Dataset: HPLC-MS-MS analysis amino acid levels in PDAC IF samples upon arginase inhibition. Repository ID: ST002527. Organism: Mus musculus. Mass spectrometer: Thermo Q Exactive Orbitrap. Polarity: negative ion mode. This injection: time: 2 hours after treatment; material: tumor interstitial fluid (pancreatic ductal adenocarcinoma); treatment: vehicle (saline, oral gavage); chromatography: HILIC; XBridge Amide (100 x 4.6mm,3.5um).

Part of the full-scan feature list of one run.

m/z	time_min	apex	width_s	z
124.999	5.37	3.4e4	17	-
99.020	5.37	2.2e4	48	-
236.953	5.37	1.9e4	7	-
208.935	5.40	2.9e5	23	-
210.932	5.40	1.2e5	25	-
474.265	5.40	9.7e4	16	-
194.906	5.40	6.2e4	26	-
286.912	5.40	4.2e4	19	-
232.925	5.40	3.6e4	39	-
393.229	5.40	3.5e4	13	-
245.118	5.40	3.3e4	12	-
307.070	5.40	2.9e4	10	-
393.975	5.40	2.6e4	15	-
336.971	5.40	2.0e4	9	-
110.899	5.42	1.1e5	22	-
169.878	5.42	8.6e4	65	-
197.043	5.42	8.3e4	12	-
141.012	5.42	8.0e4	39	-
213.017	5.42	6.0e4	23	-
391.978	5.42	5.7e4	41	-
156.985	5.42	5.0e4	36	-
125.042	5.42	3.9e4	13	-
172.999	5.42	2.9e4	9	-
209.934	5.42	2.8e4	22	-
321.101	5.42	2.8e4	12	-
192.067	5.42	2.3e4	32	-
188.973	5.42	2.2e4	9	-
194.956	5.42	2.1e4	28	-
323.077	5.42	2.1e4	9	-
321.138	5.42	1.9e4	13	-
160.908	5.42	1.7e4	12	-
91.030	5.45	3.4e5	7	-
68.014	5.45	2.5e5	189	-
92.928	5.45	1.8e5	22	-
108.902	5.45	1.5e5	25	-
94.925	5.45	1.2e5	20	-
109.041	5.45	8.3e4	32	-
124.002	5.45	7.6e4	65	-
125.030	5.45	6.1e4	9	-
142.041	5.45	5.8e4	90	-
117.997	5.45	5.3e4	16	-
97.041	5.45	3.9e4	163	-
143.036	5.45	3.1e4	24	-
192.991	5.45	2.9e4	13	-
141.025	5.45	2.8e4	43	-
120.057	5.45	2.7e4	26	-
253.075	5.45	2.6e4	13	-
399.007	5.45	2.5e4	38	-
125.043	5.45	2.2e4	10	-
190.970	5.45	1.7e4	19	-
398.267	5.47	1.9e5	13	1
115.004	5.47	1.7e5	44	-
454.292	5.47	9.7e4	10	-
278.153	5.47	9.6e4	13	-
313.239	5.47	6.7e4	12	-
126.033	5.47	5.4e4	13	-
296.066	5.47	4.4e4	13	-
207.039	5.47	4.3e4	12	-
87.045	5.47	4.3e4	59	-
135.051	5.47	4.2e4	12	-
115.044	5.47	4.0e4	16	-
223.013	5.47	3.7e4	9	-
356.104	5.47	3.5e4	9	-
280.150	5.47	2.9e4	10	-
375.186	5.47	2.8e4	13	-
93.009	5.47	2.7e4	44	-
303.182	5.47	2.6e4	9	-
104.035	5.47	2.4e4	38	-
146.986	5.47	2.3e4	28	-
235.997	5.47	2.1e4	44	-
311.008	5.47	2.0e4	9	-
121.014	5.47	1.9e4	31	-
401.241	5.50	1.5e5	12	1
217.048	5.50	5.0e4	15	-
335.091	5.50	4.8e4	21	-
208.994	5.50	4.3e4	38	-
123.056	5.50	3.6e4	42	-
299.052	5.50	3.4e4	12	-
279.004	5.50	2.4e4	21	-
231.992	5.50	2.0e4	13	-
136.992	5.52	6.0e5	16	-
188.072	5.52	5.9e5	13	1
91.030	5.52	3.1e5	7	-
309.062	5.52	1.5e5	13	1
145.087	5.52	1.3e5	32	-
391.286	5.52	1.2e5	13	1
156.998	5.52	6.9e4	13	-
116.052	5.52	6.1e4	26	-
210.991	5.52	5.8e4	29	-
332.059	5.52	4.7e4	12	-
233.022	5.52	4.0e4	12	-
401.302	5.52	3.9e4	10	-
451.307	5.52	3.6e4	18	-
94.030	5.52	3.2e4	52	-
383.003	5.52	3.0e4	23	-
66.011	5.52	2.6e4	9	-
212.987	5.52	2.6e4	38	-
357.175	5.52	2.0e4	9	-
464.315	5.57	1.1e5	13	1
60.020	5.57	3.9e4	9	-
277.007	5.57	2.8e4	46	-
329.191	5.57	2.3e4	9	-
175.098	5.59	6.7e4	21	-
196.039	5.59	3.0e4	9	-
141.056	5.59	2.0e4	10	-
229.108	5.62	4.8e4	18	-
129.031	5.62	3.8e4	12	-
125.061	5.62	3.2e4	16	-
241.145	5.62	2.7e4	16	-
223.170	5.62	2.2e4	38	-
176.844	5.62	2.2e4	9	-
209.118	5.62	2.1e4	13	-
232.979	5.62	2.0e4	13	-
419.221	5.64	1.2e5	12	1
333.120	5.64	1.2e5	10	-
259.023	5.64	6.6e4	23	-
329.234	5.64	6.3e4	19	-
229.039	5.64	4.8e4	15	-
196.995	5.64	3.8e4	22	-
171.874	5.64	3.4e4	41	-
220.038	5.64	3.0e4	18	-
227.092	5.64	2.1e4	7	-
311.223	5.67	4.0e5	13	1
91.030	5.67	3.0e5	10	-
187.061	5.67	1.9e5	13	-
462.300	5.67	1.6e5	10	1
405.206	5.67	7.5e4	17	-
418.017	5.67	4.2e4	84	-
147.045	5.67	3.4e4	15	-
211.001	5.67	3.4e4	18	-
145.014	5.67	2.9e4	25	-
361.078	5.67	2.7e4	9	-
186.077	5.67	2.6e4	36	-
407.203	5.67	2.5e4	23	-
66.012	5.67	2.5e4	20	-
143.046	5.67	2.1e4	12	-
197.022	5.69	2.0e5	12	-
111.009	5.69	1.6e5	70	-
167.878	5.69	1.1e5	83	-
169.878	5.69	8.4e4	22	-
192.083	5.69	8.2e4	19	-
199.019	5.69	6.8e4	10	-
295.052	5.69	5.8e4	12	-
138.020	5.69	5.7e4	44	-
186.056	5.69	5.6e4	12	-
215.093	5.69	4.7e4	19	-
284.056	5.69	4.6e4	10	-
192.023	5.69	3.5e4	29	-
317.100	5.69	2.9e4	12	-
197.032	5.69	2.9e4	19	-
213.012	5.69	2.6e4	16	-
261.026	5.69	2.5e4	7	-
86.025	5.69	2.3e4	38	-
100.040	5.69	2.1e4	13	-
213.077	5.69	2.0e4	12	-
303.049	5.69	2.0e4	12	-
436.284	5.71	5.5e5	9	1
293.055	5.71	2.0e5	13	-
200.129	5.71	2.0e5	10	1
263.041	5.71	1.2e5	14	-
320.175	5.71	1.1e5	9	-
460.284	5.71	6.3e4	9	-
322.172	5.71	3.2e4	7	-
228.052	5.71	3.1e4	10	-
374.146	5.71	3.1e4	6	-
201.113	5.71	2.8e4	22	-
189.113	5.71	2.2e4	9	-
239.129	5.71	1.9e4	16	-
211.134	5.74	1.4e5	13	-
306.159	5.74	6.4e4	10	-
99.045	5.74	2.8e4	40	-
308.100	5.74	2.8e4	9	-
327.233	5.74	2.7e4	14	-
254.080	5.74	2.2e4	6	-
154.037	5.74	2.2e4	12	-
369.229	5.76	4.5e5	22	1
165.056	5.76	2.8e5	13	1
147.066	5.76	6.4e4	16	-
300.200	5.76	6.1e4	9	-
149.025	5.76	5.8e4	11	-
169.087	5.76	4.7e4	42	-
339.073	5.76	4.3e4	11	-
143.035	5.76	3.8e4	31	-
119.040	5.76	2.3e4	26	-
274.020	5.76	2.2e4	16	-
267.072	5.76	2.0e4	16	-
146.046	5.76	2.0e4	26	-
176.072	5.76	1.9e4	9	-
480.310	5.79	5.2e5	9	1
359.292	5.79	7.8e4	7	-
185.013	5.79	7.3e4	16	-
257.078	5.79	7.0e4	11	-
331.115	5.79	5.0e4	9	-
497.335	5.79	2.5e4	6	-
407.147	5.79	2.3e4	6	-
315.254	5.79	2.2e4	9	-
375.185	5.79	2.2e4	10	-
157.087	5.81	4.4e5	16	1
478.295	5.81	1.6e5	9	1
298.185	5.81	1.6e5	7	1
185.075	5.81	1.4e5	14	-
151.051	5.81	1.1e5	11	-
371.157	5.81	1.0e5	16	1
287.089	5.81	7.6e4	9	-
211.073	5.81	7.3e4	11	-
189.004	5.81	7.1e4	16	-
177.165	5.81	4.8e4	7	-
243.124	5.81	3.7e4	16	-
345.156	5.81	3.4e4	7	-
217.012	5.81	3.1e4	26	-
187.028	5.81	3.0e4	11	-
434.267	5.81	2.9e4	54	-
163.040	5.81	2.2e4	20	-
78.919	5.83	6.9e5	4	-
353.234	5.83	5.6e5	9	1
452.279	5.83	5.3e5	7	1
173.046	5.83	2.1e5	17	-
476.279	5.83	2.0e5	9	1
198.114	5.83	2.0e5	10	1
304.079	5.83	1.9e5	13	-
151.040	5.83	7.1e4	19	-
295.046	5.83	6.2e4	9	-
228.160	5.83	5.8e4	12	-
389.210	5.83	5.4e4	7	-
199.098	5.83	4.6e4	22	-
200.002	5.83	3.7e4	14	-
342.095	5.83	3.2e4	7	-
299.223	5.83	2.6e4	9	-
178.067	5.86	1.6e5	20	2
229.145	5.86	9.4e4	10	-
235.086	5.86	2.7e4	7	-
111.015	5.88	1.9e5	13	-
353.111	5.88	1.2e5	9	-
111.051	5.88	1.0e5	6	-
277.076	5.88	3.6e4	12	-
170.976	5.91	3.0e4	7	-
146.997	5.93	3.2e5	10	-
285.037	5.93	1.4e5	15	-
357.142	5.93	1.4e5	20	-
309.207	5.93	1.1e5	15	-
184.953	5.93	1.0e5	12	-
148.994	5.93	9.5e4	10	-
269.009	5.93	9.0e4	9	-
261.003	5.93	8.5e4	7	-
150.056	5.93	8.2e4	12	-
111.568	5.93	8.1e4	9	-
245.029	5.93	7.8e4	9	-
110.476	5.93	7.5e4	9	-
156.984	5.93	5.9e4	48	-
110.777	5.93	5.9e4	10	-
180.813	5.93	4.6e4	18	-
113.036	5.93	3.4e4	19	-
119.031	5.93	3.4e4	26	-
361.203	5.93	3.2e4	9	-
231.124	5.93	2.3e4	14	-
112.017	5.96	4.5e5	10	-
193.023	5.96	3.2e5	12	-
192.944	5.96	3.2e5	9	-
190.946	5.96	2.8e5	9	-
208.996	5.96	2.5e5	10	-
213.826	5.96	1.2e5	18	-
297.207	5.96	9.4e4	10	-
111.264	5.96	8.8e4	7	-
168.979	5.96	8.8e4	12	-
215.825	5.96	5.4e4	19	-
264.742	5.96	4.5e4	13	-
91.055	5.96	4.3e4	7	-
186.950	5.96	3.5e4	9	-
273.053	5.98	1.5e5	7	-
101.061	5.98	1.2e5	15	-
268.739	5.98	1.0e5	15	-
222.765	5.98	8.2e4	12	-
211.827	5.98	7.2e4	18	-
178.844	5.98	7.0e4	12	-
224.763	5.98	6.3e4	12	-
180.842	5.98	6.1e4	12	-
279.946	5.98	4.3e4	15	-
198.799	5.98	4.2e4	6	-
176.896	5.98	2.8e4	7	-
328.901	5.98	2.2e4	10	-
136.878	6.01	1.2e5	9	-
154.849	6.01	9.4e4	10	-
167.852	6.01	9.3e4	13	-
152.851	6.01	7.9e4	10	-
182.825	6.01	7.6e4	7	-
80.920	6.01	7.0e4	9	-
162.920	6.01	5.1e4	9	-
61.020	6.01	4.4e4	25	-
254.920	6.01	4.2e4	10	-
270.738	6.01	4.2e4	10	-
254.946	6.01	3.9e4	10	-
180.827	6.01	3.6e4	6	-
80.937	6.01	3.4e4	7	-
80.897	6.01	3.1e4	10	-
91.030	6.03	2.7e5	7	-
204.067	6.03	2.6e5	10	1
227.970	6.03	2.4e5	7	-
140.987	6.03	2.3e5	15	-
285.207	6.03	1.8e5	9	1
254.882	6.03	1.6e5	12	-
169.850	6.03	1.4e5	13	-
266.741	6.03	1.1e5	15	-
138.876	6.03	1.0e5	12	-
146.046	6.03	8.8e4	10	-
255.965	6.03	8.2e4	12	-
253.967	6.03	7.2e4	12	-
178.894	6.03	5.7e4	7	-
287.002	6.03	5.6e4	42	-
319.005	6.03	5.1e4	6	-
228.954	6.03	4.7e4	12	-
160.922	6.03	4.5e4	9	-
275.055	6.03	3.8e4	7	-
132.075	6.03	3.5e4	9	-
165.895	6.03	3.3e4	7	-
281.944	6.03	3.3e4	12	-
140.873	6.03	2.9e4	7	-
163.897	6.03	2.8e4	7	-
156.847	6.03	2.4e4	6	-
270.946	6.05	5.6e5	13	-
225.972	6.05	2.4e5	7	-
182.023	6.05	1.7e5	10	-
269.962	6.05	1.6e5	10	-
271.960	6.05	1.3e5	13	-
329.137	6.05	1.2e5	7	-
288.064	6.05	1.2e5	6	-
286.066	6.05	1.1e5	6	-
236.093	6.05	9.0e4	9	-
216.954	6.05	8.5e4	12	-
173.118	6.05	8.4e4	12	-
218.952	6.05	8.2e4	12	-
184.020	6.05	6.7e4	10	-
226.956	6.05	6.0e4	10	-
294.931	6.05	5.5e4	9	-
296.929	6.05	5.4e4	9	-
171.848	6.05	4.8e4	13	-
202.988	6.05	4.7e4	43	-
174.907	6.05	4.2e4	12	-
286.978	6.05	4.2e4	7	-
122.072	6.05	2.9e4	70	-
272.944	6.08	5.5e5	13	1
166.051	6.08	5.2e5	10	1
266.161	6.08	2.1e5	9	-
467.302	6.08	1.7e5	7	-
242.117	6.08	1.1e5	9	-
295.192	6.08	1.0e5	10	-
285.111	6.08	8.8e4	7	-
138.988	6.08	7.3e4	19	-
407.281	6.08	6.5e4	7	-
176.905	6.08	5.6e4	10	-
174.056	6.08	4.8e4	7	-
115.015	6.08	3.9e4	7	-
186.114	6.08	3.4e4	57	-
168.067	6.08	2.4e4	10	-
261.044	6.10	3.7e5	6	-
136.892	6.10	2.5e5	6	-
128.018	6.10	2.1e5	7	-
178.815	6.10	1.1e5	17	-
127.040	6.10	1.0e5	20	-
141.012	6.10	8.6e4	32	-
176.817	6.10	7.2e4	18	-
217.012	6.10	6.1e4	13	-
165.838	6.10	3.9e4	10	-
138.056	6.10	3.7e4	20	-
142.015	6.10	3.1e4	51	-
83.051	6.10	2.9e4	16	-
327.233	6.10	2.6e4	13	-
202.109	6.13	7.4e5	7	-
405.206	6.13	7.2e5	6	1
119.017	6.13	7.0e5	81	1
179.038	6.13	6.1e5	52	-
206.082	6.13	6.1e5	6	-
283.192	6.13	4.3e5	7	1
165.019	6.13	1.9e5	7	-
385.200	6.13	1.5e5	6	-
245.103	6.13	1.4e5	10	-
135.012	6.13	1.4e5	10	-
216.110	6.13	1.3e5	6	-
487.148	6.13	1.2e5	6	-
281.176	6.13	1.1e5	9	-
188.986	6.13	7.9e4	10	-
203.129	6.13	7.4e4	9	-
112.999	6.13	7.1e4	13	-
193.051	6.13	6.3e4	6	-
214.145	6.13	5.7e4	6	-
163.840	6.13	5.2e4	6	-
293.176	6.13	4.7e4	17	-
201.077	6.13	4.2e4	11	-
311.186	6.13	4.2e4	7	-
259.119	6.13	4.2e4	6	-
239.033	6.13	4.1e4	13	-
165.067	6.13	3.5e4	19	-
199.062	6.13	3.3e4	6	-
157.044	6.13	2.2e4	23	-
290.063	6.15	2.5e5	7	-
172.992	6.15	1.0e5	10	-
156.998	6.15	1.0e5	30	-
141.011	6.15	8.3e4	22	-
271.192	6.15	6.6e4	10	-
231.087	6.15	5.3e4	10	-
184.062	6.15	4.7e4	9	-
